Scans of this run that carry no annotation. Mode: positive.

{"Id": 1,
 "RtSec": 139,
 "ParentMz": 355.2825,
 "x": [105.0271,114.1149,127.0557,157.0832,163.0388,179.0823,183.1139,194.0769,199.0956,221.0758,223.0929,224.0912,239.1104,259.0964,260.0637,261.1099,305.1063,355.2816],
 "ab": [119,126,130,1000,194,130,119,143,165,124,235,122,139,120,124,117,143,809]}

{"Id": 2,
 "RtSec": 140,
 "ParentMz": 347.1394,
 "x": [119.0516,153.0566,154.0665,157.0847,170.0578,185.0815,186.0810,203.9366,211.0768,212.1002,219.0900,230.1128,253.0823,275.1047,280.1738,300.1574,311.1248,312.1267],
 "ab": [142,312,149,306,197,1000,205,153,354,144,146,159,155,201,151,136,168,166]}

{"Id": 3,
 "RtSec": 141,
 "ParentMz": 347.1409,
 "x": [89.0582,119.0538,131.0483,139.0387,153.0561,154.0599,156.1106,169.0744,172.0704,178.0834,185.0799,186.0829,211.0763,218.0526,225.0891,293.1158,303.1407,345.2007],
 "ab": [75,79,84,102,184,111,77,83,145,127,1000,220,335,75,104,122,96,78]}

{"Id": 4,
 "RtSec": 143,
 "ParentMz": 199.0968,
 "x": [93.0659,111.0779,123.0762,135.0830,153.0916,157.1381,158.1173,160.0598,163.0785,163.1132,176.0781,180.0813,181.0870,181.1197,182.0099,183.1029,188.0618,199.0948],
 "ab": [305,469,329,521,305,324,460,291,366,502,338,333,732,390,296,601,296,1000]}

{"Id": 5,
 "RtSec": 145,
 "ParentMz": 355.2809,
 "x": [96.0455,141.0950,152.1216,155.0988,157.0849,162.0732,163.0428,169.0794,173.0890,184.0702,197.0936,209.1824,223.0945,224.0199,227.1071,253.0807,267.0997,355.2816],
 "ab": [188,191,200,197,1000,182,281,182,260,185,197,236,346,203,185,236,194,866]}

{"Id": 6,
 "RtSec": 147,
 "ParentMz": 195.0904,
 "x": [76.0470,91.0505,111.0795,119.0886,131.0486,135.1227,137.0603,138.0628,149.0932,150.0528,151.0398,151.0749,151.1165,155.0742,177.0882,179.0718,179.1081,195.0877],
 "ab": [138,130,286,159,138,153,143,281,167,140,320,140,175,156,159,159,241,1000]}

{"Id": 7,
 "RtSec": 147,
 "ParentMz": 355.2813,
 "x": [96.0559,112.9330,156.1132,157.0844,161.1332,165.0862,183.1144,184.1081,197.0769,216.0611,220.0300,221.0786,225.1044,335.1728,337.1630,341.1866,353.1841,355.2821],
 "ab": [141,134,134,553,147,141,141,143,154,179,163,156,141,143,138,156,172,1000]}

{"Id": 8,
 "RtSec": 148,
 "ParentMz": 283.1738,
 "x": [89.0600,110.0671,133.0871,151.1162,162.0629,170.0578,177.1102,195.1224,210.0053,216.0696,226.1821,236.1011,251.0521,264.1261,264.1478,265.1426,265.2508,283.1717],
 "ab": [424,143,346,131,156,139,418,227,135,160,131,131,232,135,229,168,152,1000]}

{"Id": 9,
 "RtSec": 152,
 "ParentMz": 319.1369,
 "x": [85.0666,89.0576,114.0851,144.0191,151.0933,157.0867,167.1229,171.1094,174.9718,198.0546,209.0873,225.0742,256.0748,262.1387,265.1083,288.1797,317.2699,319.1347],
 "ab": [149,198,119,117,196,160,122,135,147,126,128,117,144,147,133,137,119,1000]}

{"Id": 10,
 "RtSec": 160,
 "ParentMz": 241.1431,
 "x": [95.0498,99.0432,103.0803,119.0862,127.0713,138.0371,139.1136,141.0524,142.0624,159.0819,163.1073,181.0517,181.0849,183.1059,207.1015,207.1367,223.1334,241.1410],
 "ab": [300,469,276,241,255,317,262,238,231,362,290,386,431,245,431,369,345,1000]}

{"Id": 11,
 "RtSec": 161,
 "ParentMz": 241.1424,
 "x": [95.0842,99.0438,101.0630,105.0673,125.0943,141.0916,143.1059,145.0996,165.0902,179.1088,195.1343,199.0595,205.0962,221.0556,223.0924,223.1485,225.1502,241.1406],
 "ab": [123,128,140,150,150,246,321,162,147,203,179,166,181,138,188,126,171,1000]}

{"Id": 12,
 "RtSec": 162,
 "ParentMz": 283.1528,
 "x": [95.0841,99.0463,107.0859,111.0800,114.0676,119.0856,121.0293,153.0930,187.1132,195.1092,209.1132,223.1302,247.1299,249.1508,265.0986,265.1427,266.1464,283.1501],
 "ab": [184,268,197,211,270,248,237,217,296,232,193,313,248,301,248,520,243,1000]}

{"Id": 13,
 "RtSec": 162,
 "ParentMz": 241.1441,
 "x": [97.0612,99.0443,111.0814,137.0602,149.0963,155.1334,167.1045,177.0880,179.1054,181.1218,205.1216,207.1010,207.1384,223.0940,223.1313,223.1549,224.1298,241.1414],
 "ab": [348,540,298,308,364,308,288,275,298,500,411,381,523,417,732,292,318,1000]}

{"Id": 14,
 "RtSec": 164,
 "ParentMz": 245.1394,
 "x": [86.0948,99.0851,139.0692,149.1046,153.0962,167.1081,169.1237,171.1224,187.0969,197.1154,209.1225,210.1523,211.1355,225.1518,226.1493,227.1303,229.1405,245.1359],
 "ab": [222,171,216,162,173,224,203,160,383,256,276,188,303,173,169,327,340,1000]}

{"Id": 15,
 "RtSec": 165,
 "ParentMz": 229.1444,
 "x": [99.0444,107.0847,109.0656,111.0805,124.0840,125.0603,135.0803,153.0900,154.0917,169.0855,169.1248,183.0941,185.0613,193.0915,193.1234,211.0943,211.1327,229.1455],
 "ab": [676,410,299,346,238,327,556,984,327,299,516,278,281,491,444,290,1000,744]}

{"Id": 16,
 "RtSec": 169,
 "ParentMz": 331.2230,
 "x": [95.0621,158.1140,171.1029,174.1044,210.1490,211.0765,212.0783,228.1600,229.1626,235.0829,237.0913,253.0873,259.1124,277.1231,295.1283,297.1651,312.1818,331.2223],
 "ab": [56,54,133,54,150,59,70,1000,151,66,56,54,102,114,57,54,70,268]}

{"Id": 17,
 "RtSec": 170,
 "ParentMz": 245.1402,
 "x": [84.0748,86.0961,113.0576,124.0862,125.0598,125.0955,129.0657,130.0489,147.0760,167.1019,168.1128,169.0864,184.1350,187.0972,208.1375,209.1537,211.1370,227.1348],
 "ab": [492,656,404,503,503,853,519,1000,426,453,437,831,557,831,557,918,645,776]}

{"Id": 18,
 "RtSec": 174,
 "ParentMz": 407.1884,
 "x": [124.0396,147.0722,153.0973,161.0647,167.0777,170.1044,213.1078,225.1130,227.1278,261.1262,286.1213,321.1924,324.2208,349.1830,369.1295,391.1956,391.2353,407.1887],
 "ab": [52,51,64,49,53,50,62,60,67,51,48,49,50,172,53,60,62,1000]}

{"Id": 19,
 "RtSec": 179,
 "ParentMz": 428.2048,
 "x": [103.0387,133.0462,133.0860,154.1250,166.0632,167.1116,172.1352,184.0724,185.0791,209.1161,215.1375,239.0827,245.1394,251.1266,253.1386,255.0663,426.2124,428.2032],
 "ab": [245,126,147,233,126,138,244,733,119,124,613,132,162,155,128,448,128,1000]}

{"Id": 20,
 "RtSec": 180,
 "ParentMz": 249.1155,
 "x": [101.0593,111.0825,131.0836,145.0995,157.0849,159.0799,167.1109,173.0586,175.0937,185.1160,187.0757,189.0899,204.0776,213.1121,216.0802,231.1224,232.1280,249.1118],
 "ab": [227,309,141,110,287,127,148,102,112,158,230,117,106,208,104,745,179,1000]}

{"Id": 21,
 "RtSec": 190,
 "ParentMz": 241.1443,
 "x": [99.0450,109.0686,125.0953,129.0567,139.1218,147.0810,147.1228,151.0345,165.0922,167.1048,183.1059,183.1372,205.1227,207.1027,207.1367,223.1322,225.1425,241.1404],
 "ab": [566,395,581,404,235,266,226,327,278,266,364,336,287,495,330,550,260,1000]}

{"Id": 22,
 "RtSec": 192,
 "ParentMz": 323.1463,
 "x": [85.1051,123.0809,155.0704,161.0774,198.0205,209.1534,211.1362,227.1321,245.1370,249.0642,288.0684,289.1390,305.1663,307.1526,307.1844,314.1380,321.1302,323.1498],
 "ab": [128,115,172,148,174,140,122,141,114,118,129,128,277,248,214,117,238,1000]}

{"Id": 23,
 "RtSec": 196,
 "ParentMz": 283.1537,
 "x": [95.0864,109.0634,119.0863,135.0761,137.0579,155.0889,165.0901,167.1039,183.1026,205.1210,207.0999,209.1161,225.1080,247.1345,265.1426,266.1466,267.1806,283.1515],
 "ab": [262,213,257,225,250,228,252,389,396,235,265,292,215,270,515,339,235,1000]}

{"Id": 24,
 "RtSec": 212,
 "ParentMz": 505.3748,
 "x": [175.1469,176.1515,181.0496,192.1760,204.1783,218.1542,235.1806,236.1826,253.1915,293.1786,318.0498,384.3233,402.3365,403.3376,409.3196,427.3303,445.3413,487.3625],
 "ab": [731,124,162,239,73,122,1000,151,369,78,120,69,418,95,125,75,162,91]}

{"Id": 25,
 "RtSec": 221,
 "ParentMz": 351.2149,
 "x": [103.0745,108.0888,117.0889,149.0935,151.0747,185.0991,189.1099,217.1391,233.1132,287.1985,315.1553,331.1635,333.2042,334.2001,335.1918,349.1634,349.2012,351.2130],
 "ab": [60,56,89,56,63,57,65,56,56,53,57,59,151,57,83,127,135,1000]}

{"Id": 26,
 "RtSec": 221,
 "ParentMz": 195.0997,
 "x": [95.0853,98.0685,99.0415,101.0558,107.0846,135.0775,137.0555,139.0784,145.0971,147.0650,149.1359,153.1268,167.0561,173.0627,177.1269,179.0715,179.1071,195.1007],
 "ab": [129,133,219,133,149,133,137,164,171,184,144,146,149,126,191,151,135,1000]}

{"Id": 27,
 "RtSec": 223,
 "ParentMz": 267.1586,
 "x": [123.1159,145.1006,147.1118,166.0607,177.0921,178.0992,189.1265,191.1082,205.1568,206.1684,207.1327,209.1164,222.1491,231.1379,249.1484,251.1731,258.1021,267.1567],
 "ab": [115,173,151,187,138,134,154,157,130,131,160,163,150,127,127,124,147,1000]}

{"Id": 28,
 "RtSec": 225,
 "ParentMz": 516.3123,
 "x": [87.0428,89.0605,90.0631,102.0674,124.0809,133.0860,135.1143,155.0999,175.0897,177.1124,199.1276,211.1707,221.1404,243.1532,265.1659,279.1391,287.1772,514.2803],
 "ab": [160,646,128,339,180,1000,151,296,127,615,187,306,351,230,132,161,201,137]}

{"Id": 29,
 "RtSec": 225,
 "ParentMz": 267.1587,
 "x": [131.0839,145.1029,151.0749,152.0770,178.0993,179.0688,183.1020,191.1110,191.1507,193.1216,203.1026,209.1109,210.0927,249.1138,249.1452,249.1854,251.1404,267.1567],
 "ab": [187,187,224,187,210,205,189,197,193,254,176,187,184,482,365,180,229,1000]}

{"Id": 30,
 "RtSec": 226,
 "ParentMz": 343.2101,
 "x": [131.0461,135.1200,143.1032,145.0986,155.1068,157.0909,165.0905,181.0452,185.0801,189.1231,202.1108,205.1221,307.1891,309.1703,309.2013,327.2249,341.1943,343.2073],
 "ab": [170,106,117,107,110,108,141,122,119,116,125,116,139,105,102,155,180,1000]}

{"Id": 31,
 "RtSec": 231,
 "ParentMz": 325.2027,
 "x": [86.0957,91.0543,95.0854,99.0444,107.0862,109.0999,131.0500,167.1052,181.0517,209.1191,231.1394,233.1640,261.1534,273.1547,307.1535,308.2014,309.1718,323.1840],
 "ab": [670,838,642,609,1000,910,765,625,659,715,609,737,748,609,687,653,793,960]}

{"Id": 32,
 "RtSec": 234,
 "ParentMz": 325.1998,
 "x": [86.0956,91.0550,99.0438,101.0594,123.0805,125.0974,143.1093,155.1093,165.0921,233.1632,273.1875,291.1939,305.1696,306.2009,307.1908,309.1697,309.2083,323.1458],
 "ab": [612,819,848,650,629,591,764,548,633,1000,751,798,532,658,975,684,827,646]}

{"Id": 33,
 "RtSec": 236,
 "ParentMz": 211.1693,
 "x": [105.0739,109.1017,119.0851,123.0792,127.1475,135.0821,135.1165,137.0951,138.1038,139.1065,153.1261,157.0134,164.1155,175.1523,193.1200,194.1626,201.1046,211.1657],
 "ab": [392,836,820,402,423,376,1000,439,571,376,571,376,720,847,762,439,413,862]}

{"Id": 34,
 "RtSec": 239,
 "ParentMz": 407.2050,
 "x": [97.0645,125.1013,127.1163,133.1001,149.1006,165.0938,191.1114,207.1030,227.0755,227.1230,231.1248,233.1150,245.1342,250.1511,251.1258,405.1849,405.2266,407.2033],
 "ab": [101,107,129,98,114,131,110,121,111,117,121,115,114,117,421,229,106,1000]}

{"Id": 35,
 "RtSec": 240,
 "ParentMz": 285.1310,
 "x": [123.0784,141.0679,147.1157,155.0740,171.1016,177.1349,195.1668,207.1394,223.1353,225.1102,226.1194,227.1244,249.1854,251.1236,267.1573,267.1929,283.1617,285.1312],
 "ab": [46,56,59,50,64,40,47,46,40,60,43,56,44,51,82,81,59,1000]}

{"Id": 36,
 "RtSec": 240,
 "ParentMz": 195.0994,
 "x": [86.0984,93.0704,95.0466,95.0892,109.0666,121.0993,135.1196,137.0882,145.0182,153.0925,160.0573,163.0432,167.1513,176.1509,177.1310,184.0486,192.0935,195.0991],
 "ab": [166,110,116,157,116,116,151,114,122,120,114,204,136,114,112,155,131,1000]}

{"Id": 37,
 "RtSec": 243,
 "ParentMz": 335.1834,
 "x": [87.0435,93.0692,149.0316,169.1698,175.1073,193.1419,195.1251,239.1258,244.2290,291.2000,299.1216,301.1766,317.1722,319.1548,319.1906,333.1206,333.1679,335.1863],
 "ab": [110,85,68,68,95,70,77,95,104,64,85,75,102,81,90,99,130,1000]}

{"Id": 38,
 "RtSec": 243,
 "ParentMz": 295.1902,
 "x": [81.0734,95.0850,135.0786,147.1167,151.1150,167.1040,182.0957,209.1165,211.0706,235.1311,237.0871,242.1634,261.1516,278.1834,279.1676,279.2415,293.2083,295.1863],
 "ab": [243,300,280,363,334,283,243,506,266,300,394,280,280,506,283,243,312,1000]}

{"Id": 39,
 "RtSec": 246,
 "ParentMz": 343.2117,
 "x": [127.0781,139.0738,143.1045,147.0802,155.1090,157.0863,175.1455,189.1647,227.1709,245.1144,271.1763,289.1803,291.1955,307.1891,309.1697,325.1968,327.1819,327.2104],
 "ab": [559,843,487,625,553,756,609,559,645,467,568,1000,589,756,548,660,822,650]}

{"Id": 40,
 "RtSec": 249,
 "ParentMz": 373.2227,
 "x": [111.0793,127.1124,129.0864,139.0714,157.0850,159.1129,177.1242,198.1872,209.1199,223.1190,227.1328,245.1395,295.1891,327.1735,337.2396,356.2098,357.1896,373.2228],
 "ab": [250,331,255,279,383,298,241,492,305,229,270,260,244,277,317,326,374,1000]}

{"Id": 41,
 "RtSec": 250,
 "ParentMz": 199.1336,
 "x": [94.0722,95.0832,100.0869,107.0860,109.1007,113.0935,125.1336,135.1181,153.1291,157.1031,163.1108,164.1131,171.1380,172.9973,180.0838,181.0895,188.1025,199.1347],
 "ab": [398,1000,415,766,567,462,591,562,684,357,404,398,427,374,438,456,444,702]}

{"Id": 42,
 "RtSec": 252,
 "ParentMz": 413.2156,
 "x": [99.0430,107.0864,123.0818,127.0767,127.1130,183.1013,199.1444,209.1165,221.1572,353.2277,357.2404,377.2291,379.2106,397.2130,411.1638,411.1994,411.2374,413.2169],
 "ab": [69,94,68,100,69,77,78,134,78,64,120,108,66,75,90,83,120,1000]}

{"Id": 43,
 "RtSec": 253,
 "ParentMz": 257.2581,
 "x": [83.0508,139.0815,145.1212,149.0268,151.1188,155.1444,158.1240,165.0734,169.0587,169.1595,183.0774,195.1407,207.1358,212.2017,213.2063,241.1551,245.1355,257.2592],
 "ab": [31,26,37,29,28,26,32,27,26,26,30,32,36,627,122,29,48,1000]}

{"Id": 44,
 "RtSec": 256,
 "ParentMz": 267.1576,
 "x": [86.1093,97.0631,97.1023,123.1211,145.0420,151.0746,175.9724,209.1150,213.1297,218.0964,231.1423,233.1529,245.0839,249.1523,249.1856,251.1695,251.1977,267.1564],
 "ab": [158,184,125,140,125,142,155,153,124,129,293,231,144,187,142,171,193,1000]}

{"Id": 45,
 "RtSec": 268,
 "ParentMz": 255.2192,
 "x": [93.0706,99.0801,107.0826,123.1154,125.0968,133.1023,137.1323,147.1156,149.1311,174.0841,210.1263,212.1968,219.1707,237.1153,237.1459,239.1728,245.1268,255.2192],
 "ab": [79,96,74,130,75,59,76,63,64,67,62,123,64,94,127,69,76,1000]}

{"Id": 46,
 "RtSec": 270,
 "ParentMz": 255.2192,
 "x": [93.0684,95.0834,98.0961,123.1165,127.1520,153.0923,172.1007,176.1176,179.0874,188.1016,212.1991,214.1179,235.0941,236.1034,237.1834,239.1667,247.1165,255.2195],
 "ab": [180,127,98,151,122,117,106,102,99,113,184,229,174,103,126,146,105,1000]}

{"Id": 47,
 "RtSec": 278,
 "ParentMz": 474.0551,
 "x": [111.0792,113.0955,123.0819,145.1018,149.1383,155.1085,188.0853,221.0805,227.1285,259.0957,261.1475,267.1764,279.1462,455.2340,459.2600,471.2572,472.1983,472.2677],
 "ab": [485,623,628,423,494,653,510,536,853,435,431,477,531,669,1000,908,485,803]}

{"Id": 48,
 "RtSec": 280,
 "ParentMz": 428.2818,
 "x": [99.0441,123.0805,133.0645,137.0960,143.1046,153.0897,167.1080,175.1480,221.1529,238.2535,254.0857,330.3149,331.3172,332.3216,409.2509,411.2344,426.2162,428.2846],
 "ab": [95,84,95,90,65,68,69,96,64,136,68,1000,350,76,117,111,91,128]}

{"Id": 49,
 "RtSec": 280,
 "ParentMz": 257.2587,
 "x": [212.2004,213.2030,240.1996,241.1414,257.2596],
 "ab": [659,138,33,48,1000]}

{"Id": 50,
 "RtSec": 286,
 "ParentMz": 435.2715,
 "x": [155.1428,189.1082,209.1132,227.1277,231.1030,245.1362,246.1389,265.1422,274.1417,315.1924,340.3637,358.3620,415.3023,416.2408,419.2699,428.1841,433.2549,435.2724],
 "ab": [111,56,46,107,43,77,59,48,64,55,46,80,69,42,68,44,222,1000]}

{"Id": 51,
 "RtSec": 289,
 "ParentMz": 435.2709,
 "x": [125.0965,143.1059,155.1417,161.0971,165.0912,187.1440,227.1298,229.1414,235.1015,245.1364,259.1131,389.2325,416.2379,417.2295,419.2753,433.2206,433.2536,435.2722],
 "ab": [33,37,64,34,37,33,59,32,36,96,55,36,33,40,34,140,128,1000]}

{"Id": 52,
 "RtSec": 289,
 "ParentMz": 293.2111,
 "x": [117.0729,123.0431,123.0829,139.1159,149.1338,155.0846,171.1145,177.1665,194.0961,247.1228,257.2007,270.1034,273.1899,275.2004,276.1541,277.1780,278.2105,293.2071],
 "ab": [281,305,312,316,428,288,277,442,270,267,330,263,270,1000,291,302,277,663]}

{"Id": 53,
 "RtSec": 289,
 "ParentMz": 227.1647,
 "x": [95.0851,100.1187,107.0854,109.1014,113.0618,125.0924,127.1126,128.1121,132.0950,135.0820,151.1122,167.1075,171.0963,173.0260,191.1432,192.0768,209.1546,227.1623],
 "ab": [325,340,455,615,355,380,540,325,375,385,325,320,345,365,450,425,1000,1000]}

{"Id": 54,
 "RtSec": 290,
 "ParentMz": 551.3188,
 "x": [99.0438,109.0991,123.0431,125.0960,143.1058,183.1013,227.1259,265.1377,267.1613,285.1873,287.1378,293.1668,517.3060,531.2944,535.3253,549.2992,549.3522,551.3160],
 "ab": [193,174,196,174,190,188,162,157,205,154,163,204,224,198,173,729,614,1000]}

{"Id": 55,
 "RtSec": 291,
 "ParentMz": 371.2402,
 "x": [99.0819,121.0664,123.1181,131.0848,135.0775,141.1020,153.0898,183.1015,207.1458,295.1908,319.1862,326.1424,335.0705,351.2152,353.2392,360.7218,369.1788,371.2405],
 "ab": [118,83,88,108,101,85,119,124,111,102,103,86,82,102,89,95,91,1000]}

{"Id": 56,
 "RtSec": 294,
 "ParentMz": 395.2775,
 "x": [99.0454,123.0835,125.0966,155.1031,155.1459,157.1031,163.0768,171.1198,209.1492,295.2299,377.2692,377.3313,378.2712,379.1979,379.2489,393.2218,393.2626,395.2742],
 "ab": [358,352,792,472,1000,570,355,508,511,720,994,463,531,368,495,472,472,697]}

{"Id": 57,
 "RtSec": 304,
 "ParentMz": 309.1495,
 "x": [107.0507,121.1042,131.0476,133.0653,137.0612,161.0611,162.0669,187.0796,207.0833,235.0727,245.1905,255.1006,275.1991,277.1218,289.1776,291.1939,293.2098,309.1515],
 "ab": [91,83,128,80,136,80,99,93,121,176,91,124,169,114,94,160,170,1000]}

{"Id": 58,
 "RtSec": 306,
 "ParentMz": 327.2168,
 "x": [96.0864,99.0450,107.0862,111.0814,121.1050,123.0793,125.1337,137.0952,151.1091,157.1008,245.1925,253.1807,273.1848,291.1967,308.1902,309.2084,311.2256,325.2261],
 "ab": [540,781,590,562,809,888,506,848,511,607,882,500,1000,893,904,528,540,522]}

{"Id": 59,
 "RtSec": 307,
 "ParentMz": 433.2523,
 "x": [143.1067,181.0966,189.1326,215.1322,223.1282,227.1270,245.1439,259.1526,285.0735,359.0665,360.0843,385.0917,403.1037,415.2269,417.2666,418.1263,431.2370,433.2586],
 "ab": [119,102,129,162,134,110,132,106,100,156,145,116,633,183,119,217,157,1000]}

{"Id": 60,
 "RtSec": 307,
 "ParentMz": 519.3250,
 "x": [123.1190,171.1062,177.0926,195.1003,215.1270,227.1283,231.1360,295.1545,331.1889,360.1220,371.2131,399.2490,483.2968,499.3045,501.3078,517.2887,517.2995,519.3292],
 "ab": [163,130,120,141,130,175,126,188,148,115,117,122,115,136,242,301,222,1000]}

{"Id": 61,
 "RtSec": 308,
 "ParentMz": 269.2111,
 "x": [107.0855,121.1039,123.1170,135.1154,149.1276,175.1114,176.0887,183.0897,195.1364,205.1961,215.1808,223.0777,226.1046,233.1870,235.2036,251.1605,251.2044,269.2087],
 "ab": [384,304,304,288,436,332,312,304,284,576,432,316,280,476,484,364,864,1000]}

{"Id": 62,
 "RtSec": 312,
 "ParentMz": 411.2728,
 "x": [101.0578,105.0678,109.0633,125.0965,137.0969,155.1057,171.1041,171.1382,181.1266,183.1355,205.1234,207.1333,223.1352,251.2007,313.1768,376.2570,393.2627,411.2755],
 "ab": [570,376,419,473,860,391,446,915,415,570,996,465,1000,481,426,399,659,461]}

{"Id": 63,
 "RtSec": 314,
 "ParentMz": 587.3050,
 "x": [125.0960,139.0772,151.1112,153.0917,171.1007,187.0992,209.1221,227.1256,383.2095,399.2007,401.2135,413.2165,440.2840,567.3121,569.2924,571.2958,584.3079,585.3217],
 "ab": [388,348,360,504,471,391,351,1000,418,680,348,440,345,425,1000,434,418,443]}

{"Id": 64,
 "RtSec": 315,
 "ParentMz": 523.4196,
 "x": [99.0443,109.0640,125.0981,145.1218,151.1108,155.1084,193.1609,243.1324,265.1844,279.1927,417.9920,423.2792,441.2916,443.3031,487.3376,503.3314,504.3436,507.3487],
 "ab": [66,81,86,1000,91,99,112,67,75,73,88,74,68,63,101,102,86,90]}

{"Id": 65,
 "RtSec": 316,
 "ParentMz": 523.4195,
 "x": [125.0953,127.1093,145.0984,145.1224,146.1243,149.0958,173.0931,185.0962,208.1080,217.1900,267.1577,277.1403,361.3068,409.2284,489.3510,504.3498,507.2850,521.3082],
 "ab": [118,136,99,1000,130,94,102,117,114,95,119,105,110,95,116,100,118,130]}

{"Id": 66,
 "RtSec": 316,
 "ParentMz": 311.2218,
 "x": [107.0845,109.0996,121.1013,127.1127,137.0960,151.1100,155.1073,159.0776,177.1276,233.1835,275.1960,276.2062,277.1809,277.2142,293.2110,294.2184,295.2285,311.2184],
 "ab": [424,483,441,458,559,381,729,398,496,441,742,449,441,462,1000,500,453,568]}

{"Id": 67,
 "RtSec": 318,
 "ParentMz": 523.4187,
 "x": [99.0436,123.0793,125.0941,137.0973,143.1054,145.1219,175.1111,181.0909,185.1395,189.1270,209.1533,239.1224,301.2222,360.3050,453.2595,485.3227,487.3298,521.3052],
 "ab": [448,485,418,418,612,1000,388,328,478,321,321,507,403,731,369,451,410,463]}

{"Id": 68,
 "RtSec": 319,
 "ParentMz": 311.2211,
 "x": [107.0846,111.0834,123.0793,125.0960,137.0966,161.1343,163.1174,183.0973,195.1000,201.1609,275.1979,277.2172,291.2036,292.1986,293.1745,293.2144,295.2227,311.2212],
 "ab": [541,464,505,593,546,552,871,490,454,572,670,907,521,438,443,820,1000,448]}

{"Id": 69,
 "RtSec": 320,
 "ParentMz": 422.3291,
 "x": [324.3629,325.3661,326.3691,403.2312,422.3303],
 "ab": [1000,331,47,44,222]}

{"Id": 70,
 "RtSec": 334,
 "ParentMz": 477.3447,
 "x": [101.0599,173.1167,320.2954,321.2965,338.3049,339.3073,352.1245,374.2827,375.2842,376.2787,377.2853,406.1625,457.2839,475.2876,477.3442],
 "ab": [122,102,404,83,1000,257,40,568,101,159,56,58,40,262,409]}

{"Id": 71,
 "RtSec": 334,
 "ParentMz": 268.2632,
 "x": [97.0666,105.0698,111.0792,121.1003,135.1212,141.0912,147.1145,159.1128,167.1142,168.0931,198.1412,222.0600,233.1549,239.1593,249.2262,250.0784,251.2010,268.2631],
 "ab": [52,42,40,49,42,41,42,42,43,40,42,42,52,45,64,60,62,1000]}

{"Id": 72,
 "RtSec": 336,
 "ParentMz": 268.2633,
 "x": [108.0908,113.0934,117.0535,123.1171,149.1295,181.1578,184.1158,191.1219,194.1135,209.1180,221.0746,223.1999,249.1396,250.1874,251.1998,252.2064,259.1473,268.2625],
 "ab": [193,218,201,193,184,187,198,198,221,477,184,336,239,184,241,305,224,1000]}

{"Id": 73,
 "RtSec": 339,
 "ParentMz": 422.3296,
 "x": [81.0715,160.9708,161.9762,162.9699,163.9722,175.1465,320.2984,321.2972,324.3619,325.3650,326.3751,338.3098,339.3081,341.2672,342.3694,419.9941,420.3442,422.3297],
 "ab": [135,174,119,203,184,324,109,234,1000,282,117,392,257,170,137,290,135,626]}

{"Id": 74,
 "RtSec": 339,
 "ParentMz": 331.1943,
 "x": [86.1038,91.0569,97.1035,119.0840,133.0990,151.0955,173.1306,185.0272,185.0963,205.1077,219.2090,227.2036,285.2006,313.1819,313.2132,314.1789,329.2265,331.1937],
 "ab": [365,496,365,504,500,478,482,549,446,437,500,406,419,707,541,689,500,1000]}

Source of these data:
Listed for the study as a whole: Homo sapiens, environmental samples
Instrument: maXis
Preparation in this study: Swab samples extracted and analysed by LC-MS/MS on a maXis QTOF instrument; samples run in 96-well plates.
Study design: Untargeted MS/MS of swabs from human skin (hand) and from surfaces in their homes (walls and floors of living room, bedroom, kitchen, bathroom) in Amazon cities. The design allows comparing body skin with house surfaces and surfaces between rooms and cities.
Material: house floor surface
Study: Amazon skin and environmental samples
Keywords: Amazon, skin, environment
